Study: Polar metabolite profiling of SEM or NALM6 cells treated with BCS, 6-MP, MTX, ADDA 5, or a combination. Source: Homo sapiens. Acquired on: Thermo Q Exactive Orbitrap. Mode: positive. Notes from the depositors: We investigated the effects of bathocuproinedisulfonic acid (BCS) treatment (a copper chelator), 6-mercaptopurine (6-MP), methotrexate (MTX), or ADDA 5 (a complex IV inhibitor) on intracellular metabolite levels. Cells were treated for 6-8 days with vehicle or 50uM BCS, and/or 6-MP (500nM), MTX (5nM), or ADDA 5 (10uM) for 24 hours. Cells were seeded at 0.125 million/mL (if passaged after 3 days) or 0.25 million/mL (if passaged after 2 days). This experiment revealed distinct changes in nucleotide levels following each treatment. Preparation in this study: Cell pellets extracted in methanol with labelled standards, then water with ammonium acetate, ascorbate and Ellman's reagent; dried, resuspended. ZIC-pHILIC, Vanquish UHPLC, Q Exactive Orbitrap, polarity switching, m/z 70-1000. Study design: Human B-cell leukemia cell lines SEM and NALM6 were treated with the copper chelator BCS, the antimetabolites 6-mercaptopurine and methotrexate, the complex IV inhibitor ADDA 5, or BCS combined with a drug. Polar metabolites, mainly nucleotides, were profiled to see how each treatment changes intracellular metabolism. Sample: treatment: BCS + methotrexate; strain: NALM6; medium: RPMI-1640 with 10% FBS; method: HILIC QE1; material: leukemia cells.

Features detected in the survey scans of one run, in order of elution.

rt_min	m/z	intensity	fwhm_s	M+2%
9.45	116.107	1.0e5	31	-
9.45	387.064	9.7e4	32	-
9.45	152.070	9.7e4	76	-
9.45	72.081	9.0e4	42	-
9.45	169.060	8.8e4	91	-
9.45	113.045	8.5e4	10	-
9.45	135.101	8.4e4	11	-
9.45	270.060	8.3e4	10	-
9.48	111.091	8.0e5	28	-
9.48	101.071	7.2e5	61	-
9.48	182.165	1.4e5	110	-
9.48	249.119	1.3e5	11	-
9.48	144.138	1.2e5	29	-
9.48	201.050	1.1e5	24	-
9.48	102.091	8.8e4	65	-
9.51	386.095	2.3e5	18	-
9.51	357.055	2.2e5	15	-
9.51	243.026	2.1e5	16	-
9.51	310.076	2.1e5	70	-
9.51	283.018	1.9e5	15	-
9.51	167.154	1.8e5	157	-
9.51	247.087	1.5e5	79	-
9.51	385.087	1.1e5	8	-
9.51	252.993	9.5e4	11	-
9.51	329.145	8.7e4	26	-
9.51	147.091	8.4e4	16	-
9.51	403.097	7.6e4	34	-
9.53	159.157	1.8e5	97	-
9.53	332.108	1.1e5	15	-
9.56	189.196	8.3e4	11	-
9.59	280.066	2.0e5	21	-
9.59	371.129	1.7e5	28	-
9.59	262.056	8.1e4	11	-
9.62	364.098	3.3e5	32	-
9.62	172.024	1.8e5	21	-
9.62	125.092	6.2e4	11	-
9.62	237.196	5.2e4	15	-
9.64	139.123	8.2e5	166	-
9.64	460.203	5.0e5	61	-
9.64	721.506	3.3e5	31	-
9.64	124.123	2.3e5	15	-
9.64	370.167	2.3e5	13	-
9.64	295.077	2.3e5	13	-
9.64	386.162	2.1e5	50	-
9.64	178.122	1.8e5	143	-
9.64	360.054	1.3e5	37	-
9.64	390.102	1.0e5	21	-
9.64	276.195	8.9e4	37	-
9.64	381.170	8.8e4	16	-
9.64	161.082	7.3e4	19	-
9.64	152.047	6.7e4	16	-
9.64	163.058	6.5e4	19	-
9.64	143.154	6.1e4	11	-
9.67	518.256	4.7e5	32	-
9.67	435.219	2.8e5	36	-
9.67	306.082	2.2e5	45	-
9.67	444.379	2.2e5	41	-
9.67	438.220	2.1e5	65	-
9.67	461.358	1.9e5	52	-
9.67	383.119	1.5e5	11	-
9.67	202.180	1.4e5	16	-
9.67	210.196	1.4e5	81	-
9.67	289.066	1.2e5	24	-
9.67	251.185	1.1e5	44	-
9.67	595.202	1.1e5	13	-
9.67	410.373	1.0e5	37	-
9.67	239.148	1.0e5	66	-
9.67	412.389	9.9e4	18	-
9.67	146.165	8.7e4	29	-
9.67	349.076	8.6e4	21	-
9.67	433.330	8.3e4	89	-
9.67	503.230	7.8e4	28	-
9.67	420.318	7.7e4	21	-
9.67	452.246	7.4e4	13	-
9.67	234.148	6.5e4	29	-
9.67	176.139	5.9e4	18	-
9.67	209.055	5.0e4	21	-
9.70	428.384	1.3e5	15	-
9.70	412.098	1.2e5	11	-
9.70	279.082	1.0e5	26	-
9.70	270.148	9.8e4	24	-
9.70	159.149	8.6e4	18	-
9.70	220.092	8.0e4	11	-
9.70	259.092	6.3e4	21	-
9.70	365.119	6.2e4	16	-
9.72	329.061	3.5e5	16	-
9.72	230.027	2.2e5	45	-
9.72	206.113	1.6e5	16	-
9.72	430.108	1.6e5	55	-
9.72	205.191	1.3e5	42	-
9.72	548.228	9.6e4	58	-
9.72	112.095	6.2e4	10	-
9.72	399.144	5.5e4	11	-
9.75	385.027	1.9e5	15	-
9.75	228.050	1.6e5	28	-
9.75	467.101	1.1e5	16	-
9.75	391.036	9.0e4	11	-
9.75	158.165	6.0e4	15	-
9.75	497.124	6.0e4	19	-
9.78	447.067	9.0e4	8	-
9.78	150.998	8.4e4	15	-
9.78	135.101	7.4e4	89	-
9.80	389.130	8.7e4	11	-
9.80	394.097	8.6e4	41	-
9.80	234.076	7.8e4	8	-
9.83	489.084	7.4e5	16	15
9.83	362.069	4.1e5	13	-
9.83	484.129	3.2e5	21	-
9.83	273.036	3.0e5	19	-
9.83	318.092	2.6e5	26	-
9.83	346.087	2.2e5	26	-
9.83	323.080	1.1e5	18	-
9.83	342.043	1.0e5	28	-
9.83	200.183	9.5e4	119	-
9.83	449.091	9.2e4	16	-
9.83	205.060	9.0e4	21	-
9.83	346.075	6.9e4	23	-
9.83	197.103	6.2e4	15	-
9.83	157.080	5.5e4	11	-
9.86	313.029	1.1e5	18	-
9.86	393.102	5.5e4	11	-
9.89	287.063	7.9e4	6	-
9.89	221.055	7.4e4	78	-
9.91	161.055	7.5e4	11	-
9.91	170.081	7.3e4	15	-
9.91	243.061	6.5e4	11	-
9.94	313.066	8.9e5	16	-
9.94	389.080	6.3e5	13	-
9.94	222.060	7.6e4	26	-
9.94	139.988	7.1e4	13	-
9.97	346.124	8.1e5	15	-
9.97	349.087	5.5e5	23	-
9.97	597.999	5.3e5	29	13
9.97	261.071	5.0e5	21	-
9.97	331.077	4.8e5	19	-
9.97	252.992	3.2e5	24	-
9.97	391.097	2.9e5	15	-
9.97	308.097	2.9e5	26	-
9.97	437.091	2.4e5	21	-
9.97	366.103	1.7e5	18	-
9.97	230.113	1.2e5	36	-
9.97	376.098	1.0e5	11	-
9.97	297.100	8.9e4	7	-
9.97	445.177	8.4e4	29	-
9.97	363.103	7.9e4	10	-
9.97	537.191	7.7e4	34	-
9.97	338.091	7.6e4	19	-
9.97	356.167	7.1e4	76	-
9.97	364.087	6.9e4	11	-
9.97	602.019	6.1e4	6	-
9.99	304.066	6.7e5	15	-
9.99	274.055	2.3e5	24	-
9.99	229.045	2.0e5	15	-
9.99	282.081	1.7e5	28	-
9.99	447.018	1.5e5	16	-
9.99	458.022	1.2e5	8	-
9.99	286.055	1.0e5	21	-
9.99	175.071	8.4e4	45	-
9.99	498.108	5.7e4	16	-
10.02	442.063	4.0e5	16	-
10.02	476.033	1.6e5	11	-
10.08	180.050	1.2e5	16	-
10.08	441.066	1.1e5	15	-
10.08	147.091	8.2e4	96	-
10.08	315.081	7.7e4	24	-
10.08	305.069	6.7e4	15	-
10.08	197.055	6.5e4	13	-
10.10	737.993	7.8e5	10	22
10.10	561.921	6.0e5	11	-
10.10	333.092	5.3e5	11	-
10.10	405.009	4.5e5	16	-
10.10	231.011	4.4e5	15	-
10.10	334.076	3.3e5	24	-
10.10	589.009	3.2e5	11	-
10.10	277.066	3.1e5	15	-
10.10	303.047	2.6e5	23	-
10.10	252.071	2.1e5	19	-
10.10	563.922	2.1e5	13	-
10.10	226.055	2.0e5	16	-
10.10	584.088	1.9e5	15	-
10.10	336.103	1.6e5	18	-
10.10	330.045	1.5e5	18	-
10.10	422.035	1.4e5	19	-
10.10	212.065	1.3e5	19	-
10.10	407.129	9.9e4	16	-
10.10	479.113	9.5e4	10	-
10.10	470.114	9.3e4	50	-
10.10	138.091	9.0e4	117	-
10.10	128.070	8.9e4	26	-
10.10	139.086	8.9e4	122	-
10.10	241.066	8.9e4	13	-
10.10	461.103	8.8e4	10	-
10.10	759.975	8.1e4	11	-
10.10	348.092	8.1e4	34	-
10.10	143.154	7.1e4	21	-
10.10	229.081	6.6e4	18	-
10.10	181.990	6.4e4	72	-
10.10	170.117	5.8e4	36	-
10.10	309.092	5.6e4	19	-
10.13	428.036	8.3e5	21	-
10.13	348.070	7.1e5	21	-
10.13	124.124	4.1e5	6	-
10.13	602.948	3.3e5	15	-
10.13	165.051	3.1e5	16	-
10.13	123.040	3.0e5	16	-
10.13	119.085	2.6e5	154	-
10.13	403.118	2.1e5	34	-
10.13	317.061	1.9e5	15	-
10.13	267.083	1.8e5	36	-
10.13	200.040	1.8e5	10	-
10.13	627.948	1.4e5	10	-
10.13	564.920	1.3e5	15	-
10.13	284.098	9.6e4	19	-
10.13	151.050	9.5e4	45	-
10.13	381.171	9.5e4	26	-
10.13	312.126	9.3e4	58	-
10.13	195.135	9.1e4	75	-
10.13	376.087	9.0e4	19	-
10.13	565.918	8.7e4	6	-
10.13	112.075	8.5e4	18	-
10.13	216.018	8.4e4	13	-
10.13	546.998	8.3e4	8	-
10.13	415.008	8.2e4	88	-
10.13	454.997	7.8e4	10	-
10.13	178.071	7.3e4	15	-
10.13	415.172	7.1e4	15	-
10.13	311.108	6.9e4	15	-
10.13	118.065	6.9e4	49	-
10.13	525.029	5.5e4	16	-
10.13	261.060	5.2e4	13	-
10.16	364.065	4.2e5	15	-
10.16	567.969	1.0e5	18	-
10.16	450.018	8.9e4	21	-
10.16	753.970	6.7e4	11	-
10.16	197.103	5.7e4	11	-
10.18	746.097	1.4e5	18	-
10.18	139.017	1.3e5	28	-
10.18	180.044	1.1e5	37	-
10.18	190.107	6.1e4	36	-
10.18	241.081	5.7e4	16	-
10.21	529.985	7.8e5	26	-
10.21	236.124	2.0e5	21	-
10.21	152.056	1.6e5	16	-
10.21	523.997	1.3e5	15	-
10.21	452.103	9.8e4	65	-
10.21	124.071	9.5e4	29	-
10.21	545.958	9.2e4	18	-
10.21	403.145	7.4e4	13	-
10.21	365.026	7.1e4	57	-
10.21	72.081	7.0e4	77	-
10.21	89.071	5.5e4	15	-
10.24	124.093	3.5e5	6	-
10.24	308.063	1.2e5	29	-
10.24	229.199	8.6e4	54	-
10.24	469.129	7.9e4	13	-
10.24	160.097	7.9e4	81	-
10.24	124.039	7.4e4	52	-
10.24	452.246	7.2e4	15	-
10.24	286.139	7.1e4	21	-
10.24	309.227	5.4e4	21	-
10.24	137.059	4.7e4	29	-
10.26	88.039	6.2e5	13	-
10.26	123.079	3.1e5	11	-
10.26	124.095	2.5e5	5	-
10.26	335.071	2.2e5	15	-
10.26	124.095	2.2e5	16	-
10.26	124.098	1.7e5	5	-
10.26	100.082	1.4e5	23	-
10.26	156.029	1.3e5	37	-
10.26	335.057	1.1e5	28	-
10.26	429.038	1.0e5	31	-
10.26	215.006	9.6e4	18	-
10.26	199.144	8.7e4	63	-
10.26	234.148	8.4e4	21	-
10.26	276.195	7.7e4	64	-
10.26	407.041	7.6e4	8	-
10.26	420.318	6.3e4	88	-
10.26	302.247	5.7e4	24	-
10.26	192.076	5.5e4	47	-
10.29	116.034	4.2e5	13	-
10.29	706.015	3.6e5	11	-
10.29	359.069	2.4e5	15	-
10.29	353.093	1.5e5	11	-
10.29	131.045	1.4e5	13	-
10.29	74.024	1.4e5	13	-
10.29	207.061	1.3e5	55	-
10.29	164.055	1.2e5	39	-
10.29	172.133	9.4e4	70	-
10.29	530.989	7.5e4	10	-
10.29	356.082	7.5e4	24	-
10.29	393.290	7.3e4	86	-
10.29	283.018	7.2e4	10	-
10.29	569.009	5.1e4	15	-
10.32	221.014	1.2e5	16	-
10.32	375.075	8.3e4	11	-
10.34	410.374	7.7e4	95	-
10.34	280.114	6.7e4	8	-
10.34	382.109	5.8e4	26	-
10.37	247.056	5.7e5	13	-
10.37	391.044	1.9e5	16	-
10.37	251.087	1.6e5	29	-
10.37	334.087	9.5e4	16	-
10.37	355.098	9.1e4	36	-
10.37	243.073	7.0e4	13	-
10.37	202.108	6.3e4	34	-
10.37	269.038	5.6e4	8	-
10.37	186.039	5.6e4	52	-
10.37	163.111	5.4e4	37	-
10.40	375.114	8.6e5	11	-
10.40	370.097	1.1e5	44	-
10.40	116.107	7.0e4	42	-
10.40	256.092	6.7e4	20	-
10.40	449.103	6.3e4	29	-
10.40	205.081	4.8e4	10	-
10.40	446.034	4.2e4	20	-
10.43	277.103	5.1e5	15	-
10.43	365.069	1.6e5	16	-
10.43	360.113	1.4e5	13	-
10.43	470.080	1.3e5	16	-
10.43	307.065	1.0e5	15	-
10.43	212.055	5.6e4	21	-
10.43	188.055	4.9e4	8	-
10.43	206.044	4.8e4	18	-
10.43	243.050	4.4e4	8	-
10.43	156.990	4.1e4	11	-
10.43	408.113	3.9e4	11	-
10.45	238.089	5.1e4	16	-
10.48	525.280	4.7e4	59	-
10.51	441.079	9.5e4	29	-
10.51	388.048	7.4e4	26	-
10.51	330.029	6.4e4	16	-
10.51	268.967	5.4e4	15	-
10.51	197.103	5.0e4	24	-
10.53	183.040	8.2e4	28	-
10.53	361.087	7.5e4	24	-
10.53	367.005	5.8e4	18	-
10.53	416.001	4.4e4	10	-
10.56	181.008	3.6e5	24	-
10.56	329.045	7.6e4	28	-
10.56	495.109	6.5e4	28	-
10.56	265.066	5.3e4	21	-
10.56	480.098	5.1e4	10	-
10.56	323.015	4.5e4	57	-
10.59	229.045	6.6e5	21	-
10.59	230.027	2.6e5	21	-
10.59	251.027	1.5e5	11	-
10.59	290.145	1.2e5	15	-
10.59	513.119	7.7e4	41	-
10.59	379.098	7.0e4	20	-
10.59	482.996	6.2e4	15	-
10.59	346.076	4.1e4	11	-
10.62	451.119	3.6e5	20	-
10.62	206.113	3.0e5	31	-
10.62	242.641	2.8e5	13	-
10.62	118.079	2.2e5	62	-
10.62	289.066	9.0e4	44	-
10.62	157.080	8.7e4	55	-
10.62	484.276	8.5e4	18	-
10.62	363.053	6.0e4	18	-
10.62	410.092	5.9e4	15	-
10.62	537.190	4.8e4	54	-
10.62	381.171	4.3e4	20	-
10.67	72.068	3.3e5	10	-
10.67	617.947	1.5e5	10	-
10.67	618.073	1.3e5	21	-
10.67	75.100	5.5e4	72	-
10.67	151.096	5.2e4	59	-
10.67	453.026	5.1e4	10	-
10.67	354.103	4.2e4	11	-
10.67	260.185	4.2e4	11	-
10.67	405.075	3.9e4	16	-
10.70	365.082	7.3e5	16	-
10.70	347.072	6.5e5	16	-
10.70	124.083	5.7e5	10	-
10.70	346.087	5.0e5	16	-
10.70	225.071	4.6e5	31	-
10.70	208.045	3.6e5	31	-
10.70	314.107	1.0e5	31	-
10.70	246.001	1.0e5	24	-
10.70	268.066	9.7e4	15	-
10.70	387.064	7.9e4	31	-
10.70	474.085	7.3e4	23	-
10.70	88.112	5.9e4	74	-
10.70	333.092	5.4e4	15	-
10.70	188.055	5.1e4	13	-
10.70	112.076	5.1e4	52	-
10.70	84.055	5.0e4	11	-
10.70	177.087	4.9e4	23	-
10.70	181.097	4.7e4	33	-
10.70	475.083	4.3e4	52	-
10.70	274.055	4.2e4	15	-
10.70	279.101	4.2e4	21	-
10.70	374.362	3.6e4	16	-
10.72	124.082	6.5e5	10	-
10.72	190.034	5.2e5	29	-
10.72	216.050	3.1e5	11	-
10.72	231.061	1.6e5	29	-
10.72	260.040	1.5e5	11	-
10.72	189.050	1.4e5	38	-
10.72	383.093	1.3e5	39	-
